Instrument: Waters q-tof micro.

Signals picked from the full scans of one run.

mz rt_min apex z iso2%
551.376 5.41 3.2e3 2 -
149.024 5.41 2.9e3 - -
806.608 5.41 2.3e3 - -
793.596 5.41 1.7e3 - -
641.512 5.42 5.1e3 1 -
888.642 5.42 3.2e3 1 -
619.528 5.42 2.9e3 1 -
802.564 5.42 3.3e3 1 29
667.527 5.42 2.9e3 1 -
864.647 5.42 2.2e3 - -
818.564 5.42 1.9e3 - -
792.611 5.42 1.9e3 - -
874.650 5.42 1.8e3 - -
812.537 5.42 1.7e3 - -
601.517 5.42 1.5e3 - -
779.604 5.42 1.5e3 - -
792.577 5.42 4.6e3 - -
718.568 5.42 1.5e3 - -
794.571 5.43 7.9e3 1 -
870.632 5.43 2.3e3 - -
776.554 5.43 8.3e3 1 24
662.572 5.43 4.6e3 1 25
766.577 5.43 3.6e3 - -
364.263 5.43 2.2e3 - -
792.546 5.43 2.2e3 - -
645.541 5.43 1.9e3 1 -
339.292 5.43 1.6e3 - -
816.555 5.43 1.4e3 1 -
767.569 5.43 1.4e3 - -
787.628 5.43 5.2e3 - -
631.565 5.43 3.7e3 1 -
613.556 5.43 2.2e3 - -
799.587 5.43 1.3e3 - -
764.519 5.44 4.4e3 - -
843.656 5.44 3.3e3 - -
627.534 5.44 2.6e3 1 -
787.640 5.44 5.7e3 - -
837.681 5.44 3.8e3 1 -
717.561 5.44 2.2e3 - -
775.598 5.44 3.1e3 - -
745.543 5.44 1.6e3 - -
837.693 5.45 3.1e3 1 -
739.522 5.45 1.3e3 - -
765.521 5.45 2.0e3 - -
753.044 5.45 1.7e3 - -
758.512 5.45 6.9e3 1 23
720.987 5.45 3.2e3 - -
90.135 5.46 1.5e3 - -
782.655 5.46 1.9e3 - -
827.647 5.46 1.8e3 - -
90.179 5.46 1.8e3 - -
90.204 5.46 1.7e3 - -
89.986 5.46 1.4e3 - -
90.191 5.46 1.3e3 - -
90.163 5.47 1.9e3 - -
90.147 5.47 1.6e3 - -
799.660 5.48 2.3e3 - -
90.199 5.48 1.4e3 - -
716.560 5.48 5.5e3 1 -
784.524 5.48 5.5e3 - -
765.544 5.48 2.0e3 - -
752.539 5.48 1.6e3 2 -
746.824 5.48 1.4e3 - -
791.556 5.48 4.5e3 - -
531.477 5.49 1.7e3 1 -
831.652 5.49 1.3e3 - -
758.572 5.49 2.0e3 - -
851.673 5.49 1.9e3 - -
822.592 5.49 1.7e3 - -
771.565 5.49 1.5e3 - -
760.625 5.49 4.5e3 - -
785.527 5.49 2.6e3 1 -
792.566 5.49 1.7e3 - -
569.433 5.49 1.4e3 - -
790.554 5.50 9.2e3 - -
808.662 5.50 3.2e3 - -
598.543 5.50 2.2e3 - -
864.646 5.50 2.1e3 1 -
631.569 5.50 2.0e3 - -
563.502 5.50 1.8e3 - -
325.276 5.50 1.6e3 - -
778.618 5.50 6.7e3 1 -
626.585 5.50 1.4e3 - -
846.633 5.50 4.5e3 - -
756.633 5.50 2.7e3 - -
624.558 5.50 1.7e3 1 -
734.612 5.50 1.4e3 - -
738.622 5.50 1.4e3 - -
807.621 5.51 5.0e3 1 -
686.572 5.51 4.9e3 1 -
707.500 5.51 2.0e3 - -
878.655 5.51 1.7e3 1 31
870.631 5.51 1.5e3 - -
794.580 5.51 7.3e3 - -
806.605 5.51 6.6e3 - -
809.651 5.51 5.8e3 1 -
836.605 5.51 4.3e3 1 30
691.527 5.51 3.1e3 - -
708.515 5.51 3.0e3 - -
826.570 5.51 2.7e3 1 -
